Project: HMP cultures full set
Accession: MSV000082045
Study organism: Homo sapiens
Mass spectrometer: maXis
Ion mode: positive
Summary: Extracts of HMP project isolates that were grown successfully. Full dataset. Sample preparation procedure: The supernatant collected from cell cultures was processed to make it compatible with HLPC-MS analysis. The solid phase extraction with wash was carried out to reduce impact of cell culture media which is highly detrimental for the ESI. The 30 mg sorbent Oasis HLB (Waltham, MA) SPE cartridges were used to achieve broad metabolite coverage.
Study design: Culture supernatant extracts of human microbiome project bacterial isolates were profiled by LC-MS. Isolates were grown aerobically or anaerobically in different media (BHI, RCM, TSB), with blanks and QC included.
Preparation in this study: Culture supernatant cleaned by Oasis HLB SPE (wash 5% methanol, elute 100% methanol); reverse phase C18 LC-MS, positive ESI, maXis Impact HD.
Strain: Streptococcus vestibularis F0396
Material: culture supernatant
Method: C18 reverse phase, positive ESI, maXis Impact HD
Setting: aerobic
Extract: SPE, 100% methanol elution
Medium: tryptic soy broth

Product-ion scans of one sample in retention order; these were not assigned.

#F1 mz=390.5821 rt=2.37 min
mz,intensity
244.0212,100
84.0361,45
147.0077,24
183.0657,17
129.0403,17
341.1041,13
86.0508,13
227.0012,12
211.0488,12
245.0224,10
129.9877,10
197.0765,6
181.0509,6
197.0402,6

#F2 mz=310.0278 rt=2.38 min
mz,intensity
244.0548,100
103.9998,80
120.0210,18
147.0429,17
84.0352,16
217.0329,13
245.0408,13
129.0388,13
245.0181,12
130.0223,11
226.0520,8
286.0356,7
116.0133,6
105.0016,4

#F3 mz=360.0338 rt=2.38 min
mz,intensity
229.0503,100
360.0331,32
103.9997,19
230.0529,13
228.9964,12
201.0131,10
86.0503,4
181.0129,3
217.0336,3
245.0189,2
116.0122,2
120.0201,2
129.0397,2
230.0014,2

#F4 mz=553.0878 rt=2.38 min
mz,intensity
245.0023,100
244.0182,63
553.0881,50
120.0212,19
136.0101,18
147.0059,11
211.0469,10
283.0172,10
246.0052,9
183.0642,7
129.9859,5
310.0727,4
226.9989,4
86.0502,4

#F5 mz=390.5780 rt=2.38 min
mz,intensity
244.0184,100
84.0349,42
147.0061,25
183.0643,23
129.0386,20
86.0504,14
341.1021,13
245.0196,11
129.9845,10
226.9978,9
197.0741,9
211.0470,8
110.0162,8
120.0202,7

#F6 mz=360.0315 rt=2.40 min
mz,intensity
229.0487,100
200.0457,33
360.0304,32
103.9987,23
86.0494,18
201.0112,13
230.0516,12
228.9943,11
217.0345,10
120.0202,9
228.0301,8
245.0154,8
141.0343,7
132.0368,6

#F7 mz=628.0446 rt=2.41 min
mz,intensity
415.0292,100
416.0318,20
283.9938,12
155.0061,11
628.0446,9
186.0361,9
243.0206,5
127.0241,4
197.0362,4
244.0151,3
214.0191,3
314.0263,3
256.0106,3
417.0348,3

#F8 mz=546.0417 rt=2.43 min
mz,intensity
286.0438,100
376.0139,58
261.0021,44
136.0080,32
233.0200,25
215.0379,21
183.0614,14
211.0438,14
377.0179,12
287.0464,10
268.0402,10
116.0109,9
86.0492,8
385.0669,8

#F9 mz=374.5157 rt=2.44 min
mz,intensity
244.0511,100
167.0006,65
232.9854,37
185.0017,31
116.0110,29
217.0302,23
120.0191,19
84.0341,18
86.0479,18
83.9978,16
214.9836,16
245.0135,15
226.0479,14
245.0362,14

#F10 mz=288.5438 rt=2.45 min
mz,intensity
110.0138,100
116.0106,70
251.0321,40
223.0496,38
178.0477,29
86.0486,23
252.0348,7
111.0161,6
224.0522,5
117.0133,4
161.0307,4
83.0136,4
137.9977,4
95.0090,3

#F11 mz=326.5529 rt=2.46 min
mz,intensity
244.0140,100
185.0761,44
86.0486,36
169.0512,27
147.0033,25
213.0580,21
129.9841,18
226.9951,17
310.0689,14
197.0343,14
245.0159,12
83.9974,9
186.0784,5
191.0548,4

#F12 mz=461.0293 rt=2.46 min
mz,intensity
229.0463,100
205.0028,15
251.0324,13
110.0140,12
157.0201,12
230.0483,11
223.0495,7
232.9856,5
178.0485,4
86.0489,3
433.0934,2
101.0168,2
252.0328,2
183.0612,2

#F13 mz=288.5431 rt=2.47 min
mz,intensity
110.0135,100
116.0103,81
251.0316,57
223.0492,45
86.0484,26
178.0472,23
252.0338,9
111.0158,6
224.0517,6
161.0298,5
117.0128,4
137.9968,4
183.0606,3
83.0131,3

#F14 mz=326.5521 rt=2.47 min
mz,intensity
244.0134,100
185.0752,41
86.0483,33
147.0029,24
169.0506,21
213.0579,18
197.0335,14
310.0673,14
226.9933,14
129.9834,14
245.0152,10
83.9965,7
186.0772,5
191.0534,5

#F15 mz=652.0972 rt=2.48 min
mz,intensity
244.0127,100
440.0446,39
427.0553,21
652.0959,19
409.0893,16
169.0504,14
147.0024,12
245.0122,12
197.0331,10
213.0564,10
310.0663,9
441.0460,9
185.0757,9
229.0449,8

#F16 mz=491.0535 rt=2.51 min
mz,intensity
229.0438,100
136.0056,25
230.0459,11
235.0303,10
263.0131,5
344.0182,4
120.0181,4
245.0092,2
137.0087,2
118.9860,2
86.0476,1
199.0105,1
183.0589,1
226.9922,1

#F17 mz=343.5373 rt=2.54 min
mz,intensity
229.0426,100
214.0249,32
142.0242,29
169.0229,17
156.0157,15
112.0264,13
186.0429,12
230.0449,11
127.0204,11
120.0170,9
311.0320,8
155.0031,7
197.0061,7
217.0267,5

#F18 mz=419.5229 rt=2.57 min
mz,intensity
229.9995,100
337.0593,33
155.0017,31
365.0406,28
217.0258,23
212.9811,15
183.0572,15
245.0075,13
399.0079,12
127.0190,11
120.0168,10
231.0024,10
252.0101,10
132.9903,7

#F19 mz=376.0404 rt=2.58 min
mz,intensity
229.0411,100
376.0396,33
120.0162,31
245.0078,19
217.0252,18
230.0447,10
86.0464,5
246.0096,3
110.0118,2
121.0194,2
244.0086,2
132.0336,2
218.0263,2
183.0567,2

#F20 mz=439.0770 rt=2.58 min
mz,intensity
211.0387,100
439.0772,80
324.0697,56
183.0567,49
86.0463,40
229.0409,38
326.0478,38
116.0078,24
212.0410,11
325.0713,8
98.0051,5
327.0504,5
184.0592,5
213.0526,4

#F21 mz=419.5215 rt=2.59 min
mz,intensity
229.9988,100
337.0586,31
365.0387,28
217.0257,24
155.0014,21
183.0560,16
212.9796,15
399.0081,13
245.0058,11
231.0007,9
252.0099,9
338.0604,7
120.0166,7
86.0465,7

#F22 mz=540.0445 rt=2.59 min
mz,intensity
215.0316,100
200.0386,61
228.0202,19
86.0464,18
183.0564,13
155.0377,11
216.0336,10
308.0458,9
141.0282,8
211.0390,8
201.0417,8
183.0206,8
316.0328,7
409.0416,7

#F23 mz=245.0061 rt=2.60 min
mz,intensity
245.0060,100
120.0158,51
153.9939,39
98.0042,11
217.0241,10
152.9868,6
172.0232,5
121.0186,4
154.9959,3
136.9975,2
102.9969,2
126.0121,2
147.9973,1
125.0051,1

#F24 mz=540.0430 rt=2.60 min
mz,intensity
215.0306,100
200.0381,66
86.0459,19
228.0195,18
155.0374,16
216.0344,13
141.0282,12
183.0560,11
308.0440,9
211.0381,8
195.0136,8
183.0195,8
409.0432,7
201.0402,7

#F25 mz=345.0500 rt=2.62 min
mz,intensity
110.0105,100
251.0242,81
229.0391,58
223.0426,48
178.0425,36
116.0071,30
86.0460,24
252.0285,10
234.0062,9
230.0403,7
165.9750,7
217.0411,6
111.0132,6
183.0556,6

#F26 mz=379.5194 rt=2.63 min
mz,intensity
118.0217,100
217.0230,90
344.0115,84
245.0048,76
143.0420,68
226.9885,62
101.9979,52
268.0311,51
171.0242,43
120.0153,41
229.0039,34
199.0058,28
183.0180,20
326.0097,20

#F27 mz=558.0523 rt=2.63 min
mz,intensity
360.0131,100
361.0154,20
263.0071,20
199.0420,3
264.0107,3
171.0604,3
362.0168,2
296.0495,2
327.0466,2
125.9870,1
195.0123,1
98.0043,1
229.0375,1

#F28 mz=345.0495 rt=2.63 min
mz,intensity
110.0098,100
251.0243,69
229.0386,53
116.0060,41
223.0428,37
178.0413,24
86.0459,23
165.9752,10
252.0287,7
230.0413,7
224.0421,5
137.9915,5
211.0338,5
234.0057,5

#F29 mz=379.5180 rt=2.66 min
mz,intensity
118.0213,100
217.0220,79
245.0041,76
344.0092,69
226.9871,65
143.0419,63
171.0229,60
268.0291,56
101.9967,48
120.0143,36
86.0447,35
244.0043,28
229.0034,28
199.0058,27

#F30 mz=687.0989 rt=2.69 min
mz,intensity
229.0746,100
440.1005,30
217.0059,27
167.0208,17
212.0281,15
120.0338,15
185.0260,15
189.0187,13
534.0370,12
230.0769,11
288.0200,11
685.1346,10
309.0378,9
171.0139,8

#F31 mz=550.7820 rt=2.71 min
mz,intensity
230.1070,100
136.0679,27
155.0743,17
365.2112,17
235.1371,16
337.2164,13
217.1271,13
231.1097,10
213.0803,9
263.1323,8
245.1222,8
183.1428,8
120.0725,5
127.0784,4

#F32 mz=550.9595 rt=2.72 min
mz,intensity
230.1811,100
136.1118,28
155.1243,19
365.3294,18
235.2127,17
217.1970,15
337.3257,12
183.2011,10
231.1840,10
263.2173,9
245.2009,8
213.1493,8
120.1107,5
133.0960,4

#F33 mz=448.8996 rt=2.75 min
mz,intensity
116.0990,100
171.1962,59
120.1104,34
217.1958,25
342.2830,24
84.0615,24
199.1986,24
86.1141,22
227.1689,22
101.0939,18
126.0874,11
245.1987,11
195.1667,10
427.3978,10

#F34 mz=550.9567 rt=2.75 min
mz,intensity
230.1800,100
229.2202,85
231.1645,36
245.1876,30
183.1993,29
86.1139,28
120.1101,26
155.1239,25
136.1110,23
217.1964,22
235.2122,21
365.3269,20
326.3059,19
337.3237,19

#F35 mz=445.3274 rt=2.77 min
mz,intensity
136.0961,100
235.1863,54
383.2997,53
229.1957,51
217.1718,30
399.2773,29
245.1718,21
155.1051,19
127.1056,17
120.0974,16
263.1862,16
286.2275,12
137.0988,10
384.3035,10

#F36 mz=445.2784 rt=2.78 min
mz,intensity
136.0807,100
383.2582,55
229.1703,53
235.1590,48
217.1473,29
399.2333,27
245.1458,19
155.0883,18
263.1573,15
286.1955,13
120.0847,13
384.2614,11
137.0845,9
127.0904,8

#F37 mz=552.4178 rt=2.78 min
mz,intensity
229.1698,100
552.4193,91
324.2524,35
211.1576,32
183.1597,28
86.0947,20
342.2634,17
230.1724,13
439.3248,8
230.1270,7
245.1313,6
421.3128,5
325.2544,5
326.2335,4

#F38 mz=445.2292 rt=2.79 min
mz,intensity
136.0660,100
229.1446,60
235.1335,55
383.2149,53
399.1887,30
217.1236,22
245.1177,22
155.0718,21
263.1270,20
127.0763,12
286.1651,11
384.2174,10
120.0707,10
137.0691,8

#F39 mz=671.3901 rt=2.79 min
mz,intensity
473.2598,100
474.2620,26
217.1235,18
120.0708,12
279.1597,11
245.1168,10
376.2084,9
263.1284,8
671.3910,7
360.1787,6
195.1030,4
86.0856,4
171.1390,3
229.1436,3

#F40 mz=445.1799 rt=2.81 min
mz,intensity
136.0512,100
229.1187,72
383.1722,67
235.1078,61
399.1434,35
217.0988,32
286.1340,20
245.0894,19
263.1012,18
155.0539,17
120.0569,16
127.0631,12
384.1791,11
86.0767,10

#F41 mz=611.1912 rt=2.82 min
mz,intensity
245.0489,100
197.0744,20
169.0868,18
583.1744,13
296.1203,13
246.0515,12
86.0669,10
395.1636,9
120.0440,7
101.0379,7
342.0921,6
217.0755,5
584.1778,5
295.1129,5

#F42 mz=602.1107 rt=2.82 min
mz,intensity
217.0753,100
360.0993,95
340.0450,91
116.0345,73
459.0886,66
245.0646,56
120.0447,47
167.0345,35
487.0772,34
263.0705,24
361.1007,22
218.0769,16
229.0934,15
460.0900,14

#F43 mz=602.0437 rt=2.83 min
mz,intensity
360.0587,100
217.0514,99
340.0065,70
459.0386,49
116.0219,44
245.0342,42
120.0310,35
167.0170,33
487.0239,26
218.0538,19
602.0446,17
86.0575,16
229.0689,15
460.0383,14

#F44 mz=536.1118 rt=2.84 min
mz,intensity
326.0867,100
229.0680,27
327.0899,16
86.0567,5
308.0486,5
183.0402,4
116.0209,4
195.0376,4
230.0702,4
183.0778,3
215.0589,3
244.0394,3
120.0307,3
245.0220,2

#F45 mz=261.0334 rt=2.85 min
mz,intensity
120.0170,100
261.0333,88
86.0479,23
233.0532,21
188.0522,20
216.0303,14
114.0305,8
121.0189,7
170.0176,6
217.0328,5
189.0557,4
102.9965,3
129.0029,3
146.0212,3

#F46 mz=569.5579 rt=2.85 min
mz,intensity
244.9964,100
86.0477,54
229.0438,45
358.0236,44
217.0277,39
120.0177,35
171.0639,28
342.0172,27
195.0185,26
226.9908,25
213.0551,25
132.0336,24
455.0494,18
185.0731,17

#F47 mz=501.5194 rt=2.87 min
mz,intensity
229.0305,100
135.9981,61
383.0251,58
213.0435,41
86.0428,36
185.0630,36
217.0155,24
154.9949,21
398.9868,19
120.0118,17
286.0230,17
244.9955,15
230.0341,14
127.0125,12

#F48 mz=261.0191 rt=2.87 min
mz,intensity
120.0118,100
261.0186,98
233.0391,40
86.0430,32
188.0399,22
216.0217,13
121.0141,12
234.0362,11
130.9734,10
91.0001,9
136.0048,9
112.9692,8
220.9921,7
146.0158,7

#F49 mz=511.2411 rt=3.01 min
mz,intensity
255.1039,100
227.1091,66
130.0558,42
283.0978,41
256.1069,17
229.1448,16
228.1119,11
284.1019,8
131.0593,5
380.1487,5
158.0520,4
257.1108,3
209.1014,2
245.1063,2

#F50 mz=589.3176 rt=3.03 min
mz,intensity
326.1977,100
236.1307,41
151.0416,28
264.1245,28
229.1464,23
219.1046,21
327.2008,18
163.0421,13
152.0247,7
237.1275,6
184.0665,5
86.0863,4
245.1060,3
230.1449,3

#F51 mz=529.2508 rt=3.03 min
mz,intensity
255.1034,100
283.0995,62
229.1444,61
227.1086,55
130.0549,31
228.1110,15
256.1086,12
284.1001,10
380.1486,9
127.0763,7
299.0943,7
155.0694,7
183.1431,6
230.1492,6

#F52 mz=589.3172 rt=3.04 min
mz,intensity
326.1969,100
236.1305,54
151.0412,43
219.1033,38
229.1456,33
264.1247,30
163.0403,25
327.2010,13
237.1282,12
116.0611,10
184.0661,9
120.0720,8
133.0287,8
152.0283,7

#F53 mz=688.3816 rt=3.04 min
mz,intensity
688.3828,100
326.1959,62
344.1715,61
211.1352,52
229.1447,47
183.1405,47
222.1122,45
250.1114,41
583.3043,40
573.3204,39
86.0856,38
215.1278,31
363.1916,26
342.1683,23

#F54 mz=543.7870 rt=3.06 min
mz,intensity
116.0615,100
229.1463,51
233.1317,24
120.0460,21
207.1030,10
261.1261,8
86.0860,8
217.1232,7
132.0919,6
217.1018,6
245.0966,6
283.0971,6
121.0315,5
183.1406,5

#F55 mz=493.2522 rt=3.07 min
mz,intensity
279.1242,100
194.1090,86
223.1361,53
376.1755,34
493.2511,28
348.1817,26
447.2491,22
269.1407,17
215.1293,15
280.1288,14
195.1121,13
251.1282,11
377.1777,8
224.1392,7

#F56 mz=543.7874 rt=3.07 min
mz,intensity
116.0604,100
233.1308,39
229.1460,36
120.0457,18
261.1291,12
217.1286,8
86.0863,7
217.1068,6
121.0479,6
245.1185,5
234.1336,5
120.0714,5
148.0426,5
283.1022,4

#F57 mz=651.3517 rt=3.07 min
mz,intensity
244.1205,100
245.1223,21
229.1453,13
309.1706,13
147.0683,12
215.1282,11
230.1059,7
116.0614,6
184.0685,6
195.1049,6
344.1698,5
84.0363,5
86.0850,5
383.2137,5

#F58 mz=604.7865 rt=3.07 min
mz,intensity
230.1048,100
343.1515,28
315.1594,28
86.0868,25
229.1483,23
120.0728,23
116.0618,23
365.2033,19
338.2161,12
180.0941,12
227.0970,11
183.1393,11
337.2015,10
155.0606,9

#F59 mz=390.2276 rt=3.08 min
mz,intensity
277.1453,100
188.1350,84
390.2269,69
273.1504,36
245.1550,21
132.0701,20
278.1479,16
120.0720,12
189.1383,8
130.0555,8
86.0860,7
274.1520,7
117.0542,4
231.1413,3

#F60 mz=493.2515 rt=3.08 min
mz,intensity
194.1092,100
279.1261,65
223.1351,49
376.1797,32
348.1816,22
447.2464,18
229.1479,15
195.1096,15
116.0603,10
493.2508,10
245.1193,8
86.0864,8
120.0698,7
280.1216,7
